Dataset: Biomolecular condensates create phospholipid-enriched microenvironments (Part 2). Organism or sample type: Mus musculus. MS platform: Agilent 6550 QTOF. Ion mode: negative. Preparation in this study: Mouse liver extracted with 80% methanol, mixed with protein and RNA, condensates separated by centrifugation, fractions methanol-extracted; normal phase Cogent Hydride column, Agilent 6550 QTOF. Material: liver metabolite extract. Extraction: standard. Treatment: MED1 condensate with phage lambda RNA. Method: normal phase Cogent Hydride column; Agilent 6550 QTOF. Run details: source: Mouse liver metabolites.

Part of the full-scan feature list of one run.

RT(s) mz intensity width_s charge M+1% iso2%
43 170.991 3.8e4 24 - - -
43 276.932 3.0e4 10 - - -
43 325.045 2.8e4 9 - - -
43 268.995 2.7e4 10 - - -
43 146.988 2.7e4 11 - - -
43 126.905 2.6e4 11 - - -
43 215.068 2.4e4 12 - - -
43 192.912 2.4e4 9 - - -
43 339.009 2.3e4 10 - - -
43 395.389 2.3e4 10 - - -
43 143.072 2.2e4 5 - - -
43 319.003 2.1e4 8 - - -
43 273.891 2.0e4 8 - - -
43 131.945 1.9e4 9 - - -
43 187.097 1.7e4 7 - - -
43 140.984 1.6e4 7 - - -
44 325.311 3.5e4 10 - - -
44 89.025 3.4e4 13 - - -
44 129.092 3.4e4 12 - - -
44 280.989 2.6e4 6 - - -
44 127.002 2.6e4 15 - - -
44 36.965 2.4e4 9 - - -
44 357.005 2.3e4 10 - - -
44 465.468 2.3e4 9 - - -
44 320.998 2.2e4 9 - - -
44 236.999 2.1e4 9 - - -
44 262.997 2.0e4 9 - - -
44 157.088 2.0e4 7 - - -
44 515.060 1.9e4 8 - - -
44 320.005 1.8e4 8 - - -
44 350.914 1.8e4 8 - - -
44 255.197 1.6e4 7 - - -
44 799.131 1.6e4 5 - - -
44 508.812 1.6e4 5 - - -
44 284.011 1.6e4 6 - - -
44 597.019 1.5e4 5 - - -
44 683.028 1.5e4 6 - - -
44 292.012 1.5e4 7 - - -
44 585.015 1.5e4 5 - - -
45 218.079 4.5e4 12 - - -
45 379.252 4.2e4 13 - - -
45 241.217 4.2e4 13 - - -
45 297.280 3.6e4 12 - - -
45 351.048 3.6e4 12 - - -
45 257.925 3.5e4 11 - - -
45 373.009 3.3e4 15 - - -
45 238.980 3.0e4 11 - - -
45 339.327 2.8e4 11 - - -
45 381.374 2.7e4 11 - - -
45 171.103 2.6e4 9 - - -
45 115.076 2.4e4 9 - - -
45 369.060 2.4e4 9 - - -
45 216.854 2.3e4 8 - - -
45 467.010 2.3e4 10 - - -
45 132.954 2.3e4 11 - - -
45 296.888 2.2e4 7 - - -
45 451.451 2.1e4 9 - - -
45 403.007 2.1e4 9 - - -
45 577.592 2.0e4 8 - - -
45 447.013 2.0e4 8 - - -
45 399.010 2.0e4 10 - - -
45 511.011 1.9e4 7 - - -
45 248.020 1.9e4 4 - - -
45 384.012 1.9e4 8 - - -
45 563.576 1.9e4 8 - - -
45 515.014 1.8e4 8 - - -
45 396.004 1.8e4 7 - - -
45 199.134 1.8e4 7 - - -
45 185.118 1.8e4 6 - - -
45 434.013 1.8e4 8 - - -
45 457.013 1.7e4 6 - - -
45 260.920 1.7e4 6 - - -
45 577.021 1.7e4 7 - - -
45 466.017 1.7e4 7 - - -
45 507.015 1.7e4 6 - - -
45 595.020 1.7e4 8 - - -
45 631.021 1.6e4 5 - - -
45 241.010 1.6e4 7 - - -
45 210.932 1.5e4 6 - - -
45 72.993 1.5e4 7 - - -
45 613.020 1.5e4 7 - - -
46 361.997 4.2e4 16 - - -
46 208.935 4.0e4 11 - - -
46 99.009 3.8e4 14 - - -
46 273.073 3.6e4 12 - - -
46 408.997 3.6e4 15 - - -
46 302.996 3.5e4 16 - - -
46 367.002 3.5e4 15 - - -
46 391.093 3.3e4 12 - - -
46 376.992 3.3e4 16 - - -
46 118.928 3.2e4 13 - - -
46 474.842 3.0e4 8 - - -
46 508.048 2.8e4 10 - - -
46 259.921 2.6e4 10 - - -
46 236.921 2.6e4 10 - - -
46 367.358 2.5e4 9 - - -
46 409.405 2.5e4 10 - - -
46 479.484 2.5e4 9 - - -
46 521.529 2.4e4 10 - - -
46 507.514 2.4e4 11 - - -
46 473.013 2.4e4 10 - - -
46 307.001 2.3e4 10 - - -
46 426.997 2.3e4 11 - - -
46 435.007 2.3e4 11 - - -
46 131.035 2.3e4 11 - - -
46 423.420 2.3e4 8 - - -
46 401.008 2.1e4 8 - - -
46 439.008 2.0e4 10 - - -
46 355.004 2.0e4 10 - - -
46 375.006 1.9e4 9 - - -
46 451.010 1.9e4 10 - - -
46 533.016 1.8e4 8 - - -
46 495.015 1.8e4 8 - - -
46 501.016 1.8e4 7 - - -
46 269.212 1.8e4 8 - - -
46 509.007 1.8e4 8 - - -
46 535.013 1.8e4 7 - - -
46 413.010 1.8e4 8 - - -
46 407.013 1.8e4 7 - - -
46 545.018 1.8e4 7 - - -
46 415.009 1.8e4 8 - - -
46 471.010 1.8e4 7 - - -
46 513.016 1.8e4 9 - - -
46 555.015 1.7e4 8 - - -
46 567.015 1.7e4 8 - - -
46 573.013 1.7e4 7 - - -
46 619.022 1.7e4 6 - - -
46 551.016 1.7e4 7 - - -
46 543.016 1.7e4 7 - - -
46 569.016 1.7e4 7 - - -
46 593.020 1.7e4 8 - - -
46 575.020 1.7e4 6 - - -
46 587.016 1.7e4 8 - - -
46 605.019 1.6e4 7 - - -
46 358.012 1.6e4 7 - - -
46 170.008 1.6e4 6 - - -
46 674.034 1.6e4 7 - - -
46 687.020 1.6e4 7 - - -
46 518.016 1.6e4 5 - - -
46 41.998 1.6e4 5 - - -
46 611.018 1.6e4 5 - - -
46 425.014 1.6e4 6 - - -
46 607.022 1.4e4 5 - - -
47 396.865 4.3e4 10 - - -
47 490.802 3.5e4 9 - - -
47 187.073 3.4e4 12 - - -
47 213.977 3.1e4 4 - - -
47 353.342 3.1e4 11 - - -
47 503.008 3.0e4 11 1 52 78
47 389.011 3.0e4 12 - - -
47 441.004 3.0e4 11 - - -
47 463.187 2.9e4 10 - - -
47 247.093 2.8e4 10 - - -
47 459.001 2.5e4 12 - - -
47 455.008 2.5e4 10 - - -
47 363.004 2.4e4 10 - - -
47 431.007 2.3e4 10 - - -
47 517.014 2.2e4 10 - - -
47 325.003 2.1e4 6 - - -
47 487.017 2.1e4 9 - - -
47 519.014 2.1e4 8 - - -
47 523.011 2.1e4 10 - - -
47 537.016 2.0e4 9 - - -
47 531.015 2.0e4 9 - - -
47 379.007 2.0e4 10 - - -
47 485.009 2.0e4 9 - - -
47 381.007 2.0e4 10 - - -
47 368.008 1.9e4 6 - - -
47 465.013 1.9e4 8 - - -
47 565.018 1.9e4 9 - - -
47 541.008 1.9e4 8 - - -
47 402.009 1.9e4 7 - - -
47 421.008 1.8e4 8 - - -
47 213.150 1.8e4 8 - - -
47 489.015 1.8e4 8 - - -
47 477.008 1.8e4 7 - - -
47 547.015 1.7e4 8 - - -
47 605.623 1.7e4 7 - - -
47 529.016 1.7e4 7 - - -
47 443.012 1.7e4 7 - - -
47 463.010 1.7e4 8 - - -
47 411.011 1.7e4 7 - - -
47 445.009 1.7e4 8 - - -
47 561.019 1.7e4 6 - - -
47 623.017 1.7e4 5 - - -
47 609.019 1.6e4 7 - - -
47 637.021 1.6e4 7 - - -
47 521.014 1.6e4 6 - - -
47 370.008 1.6e4 7 - - -
47 484.014 1.6e4 5 - - -
49 351.221 4.3e4 15 - - -
50 718.213 3.3e4 4 - - -
50 746.244 3.2e4 4 - - -
51 213.966 4.6e4 4 - - -
51 513.165 4.0e4 5 - - -
51 279.128 3.2e4 6 - - -
51 377.070 2.7e4 4 - - -
52 317.176 4.4e4 6 - - -
52 602.274 4.0e4 7 - - -
52 365.073 2.9e4 5 - - -
